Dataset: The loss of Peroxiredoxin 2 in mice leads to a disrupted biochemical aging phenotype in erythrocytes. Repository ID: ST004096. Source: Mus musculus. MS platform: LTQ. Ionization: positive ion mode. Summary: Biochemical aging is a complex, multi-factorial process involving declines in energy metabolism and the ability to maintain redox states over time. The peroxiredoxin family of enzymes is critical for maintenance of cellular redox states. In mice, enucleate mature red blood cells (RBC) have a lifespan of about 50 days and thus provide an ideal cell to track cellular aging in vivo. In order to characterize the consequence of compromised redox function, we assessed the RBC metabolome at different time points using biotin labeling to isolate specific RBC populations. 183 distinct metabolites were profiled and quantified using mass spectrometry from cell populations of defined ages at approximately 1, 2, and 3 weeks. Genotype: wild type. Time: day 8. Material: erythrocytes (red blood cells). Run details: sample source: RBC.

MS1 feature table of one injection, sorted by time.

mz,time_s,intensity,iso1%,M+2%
842.3,340,1.7e4,-,-
763.5,340,5.4e4,-,-
773.6,340,2.7e4,-,-
302.1,340,1.8e4,-,-
492.2,340,1.7e4,-,-
264.2,340,9.2e3,-,-
716.6,340,9.1e3,-,-
820.6,341,3.2e4,-,-
815.2,341,2.0e4,-,-
638.3,341,1.4e4,-,-
466.3,341,1.8e4,-,-
868.8,341,1.3e4,-,-
804.8,341,1.3e4,-,-
673.4,341,1.2e4,-,-
825.9,341,9.1e3,-,-
862.1,342,2.6e4,-,-
348.2,342,1.4e4,-,-
422.4,342,1.3e4,-,-
843.8,342,1.1e4,-,-
747.5,342,1.0e4,-,-
771.5,342,5.3e4,79,-
773.3,342,3.4e4,-,-
563.4,342,1.9e4,46,-
622.4,342,1.8e4,-,-
226.2,342,1.7e4,-,-
863.4,342,1.5e4,-,-
852.6,342,1.3e4,-,-
219.4,342,1.1e4,-,-
608.4,342,1.1e4,-,-
865.5,342,9.4e3,-,-
423.3,342,9.1e3,-,-
592.4,342,8.9e3,-,-
811.3,342,6.4e4,-,-
346.2,342,2.7e4,-,-
842.8,342,1.2e4,-,-
374.3,343,1.4e4,-,-
249.2,343,1.2e4,-,-
453.2,343,3.2e4,-,-
413.0,343,2.0e4,-,-
802.3,343,1.7e4,-,-
864.4,343,1.5e4,-,-
704.5,343,1.1e4,-,-
140.2,343,9.9e3,-,-
384.3,344,4.4e4,-,-
815.9,344,2.4e4,-,-
584.5,344,2.2e4,-,-
310.3,344,1.8e4,-,-
517.2,344,1.5e4,-,-
777.5,344,1.4e4,-,-
828.6,344,1.3e4,-,-
846.2,344,1.3e4,-,-
719.5,344,1.2e4,-,-
429.2,344,9.8e3,-,-
536.1,344,9.4e3,-,-
780.5,344,5.3e4,-,-
817.0,344,3.1e4,-,-
795.4,344,3.0e4,-,-
764.5,344,2.2e4,-,-
697.9,344,1.7e4,-,-
862.4,344,1.7e4,-,-
294.2,344,1.3e4,-,-
364.9,344,1.1e4,-,-
600.3,344,1.1e4,-,-
504.2,344,9.8e3,-,-
508.4,344,9.5e3,-,-
546.4,344,3.3e4,-,-
819.8,344,2.6e4,-,-
160.3,344,2.4e4,-,-
698.2,344,2.1e4,62,-
540.4,344,2.1e4,44,-
326.3,344,1.4e4,-,-
105.0,344,1.2e4,-,-
398.9,345,6.4e4,38,-
501.6,345,3.5e4,-,-
496.3,345,3.2e4,-,-
772.3,345,2.8e4,-,-
553.5,345,2.0e4,-,-
236.2,345,1.8e4,-,-
774.7,345,1.8e4,-,-
664.5,345,1.8e4,-,-
701.6,345,1.5e4,-,-
703.6,345,1.5e4,-,-
589.7,345,1.5e4,-,-
859.4,345,1.1e4,-,-
154.2,345,1.0e4,-,-
818.0,345,5.5e4,-,-
754.4,345,5.3e4,46,-
796.4,345,4.5e4,62,-
840.6,345,4.1e4,-,-
452.3,345,3.1e4,-,-
802.7,345,2.8e4,38,-
368.2,345,2.8e4,-,-
823.3,345,2.5e4,-,-
862.0,345,2.1e4,-,-
792.6,345,1.8e4,-,-
878.5,345,1.7e4,49,-
225.2,345,1.7e4,-,-
844.9,345,1.7e4,-,-
636.4,345,1.5e4,-,-
569.5,345,1.4e4,-,-
531.2,345,1.1e4,-,-
899.6,345,1.1e4,-,-
275.2,345,1.1e4,-,-
795.8,346,3.4e4,-,-
779.5,346,2.5e4,-,-
585.4,346,2.4e4,-,-
695.9,346,2.0e4,-,-
308.2,346,1.8e4,-,-
414.4,346,1.7e4,-,-
315.3,346,1.5e4,-,-
567.6,346,1.5e4,-,-
303.2,346,1.5e4,-,-
844.6,346,1.3e4,-,-
463.3,346,1.2e4,-,-
716.4,346,1.1e4,-,-
408.1,346,4.9e4,-,-
856.1,346,2.4e4,-,-
389.2,346,2.4e4,-,-
365.3,346,2.2e4,-,-
228.2,346,2.0e4,-,-
219.1,346,2.0e4,-,-
328.4,346,1.8e4,-,-
134.2,346,1.5e4,-,-
864.2,346,1.5e4,-,-
847.3,346,1.3e4,-,-
340.4,346,1.3e4,-,-
824.4,346,5.5e4,-,-
841.9,346,5.2e4,-,-
804.8,346,4.3e4,-,-
343.4,346,3.6e4,-,-
445.3,346,3.3e4,-,-
320.2,346,2.9e4,-,-
412.3,346,2.6e4,-,-
364.2,346,2.5e4,-,-
409.1,346,2.2e4,-,-
435.2,346,2.1e4,-,-
801.3,346,2.0e4,-,-
369.3,346,2.0e4,-,-
718.4,346,1.9e4,-,-
806.2,346,1.8e4,-,-
756.4,346,1.8e4,-,-
807.1,346,1.7e4,-,-
423.1,346,1.5e4,-,-
616.6,346,1.3e4,-,-
728.3,346,1.1e4,-,-
250.2,346,1.0e4,-,-
509.8,346,9.8e3,-,-
482.1,347,6.0e4,-,-
678.4,347,5.4e4,30,-
208.2,347,4.0e4,-,-
386.1,347,2.9e4,-,-
860.6,347,2.0e4,-,-
349.3,347,1.9e4,-,-
697.2,347,1.8e4,-,-
565.6,347,1.6e4,-,-
260.2,347,1.4e4,-,-
606.4,347,1.1e4,-,-
370.1,347,6.5e4,-,-
344.0,347,5.5e4,-,-
439.3,347,4.5e4,-,-
371.2,347,3.4e4,-,-
870.5,347,3.3e4,-,-
732.4,347,2.3e4,-,-
481.4,347,2.2e4,-,-
427.3,347,2.2e4,-,-
393.2,347,2.0e4,-,-
215.2,347,1.9e4,-,-
586.6,347,1.5e4,46,-
649.6,347,1.1e4,-,-
252.2,347,9.2e3,-,-
333.3,347,9.0e3,-,-
448.0,347,8.9e3,-,-
826.5,348,3.0e4,-,-
848.4,348,2.9e4,-,-
854.4,348,2.6e4,-,-
825.6,348,2.5e4,-,-
900.3,348,2.3e4,-,-
517.7,348,1.0e4,-,-
348.1,348,9.7e3,-,-
585.2,348,3.6e4,-,-
467.2,348,3.0e4,-,-
300.2,348,2.2e4,-,-
802.3,348,1.9e4,-,-
533.3,348,1.6e4,-,-
635.7,348,1.4e4,-,-
875.5,348,1.0e4,-,-
497.4,348,1.0e4,-,-
813.5,348,6.2e4,39,-
526.0,348,3.6e4,43,-
162.1,348,1.5e4,-,-
913.3,348,1.5e4,-,-
672.2,349,2.2e4,-,-
912.6,349,1.1e4,-,-
277.1,349,1.1e4,-,-
896.5,349,1.0e4,-,-
410.5,349,2.7e4,-,-
871.3,349,2.5e4,64,-
821.3,349,2.5e4,-,-
853.4,349,2.0e4,-,-
734.2,349,1.6e4,-,-
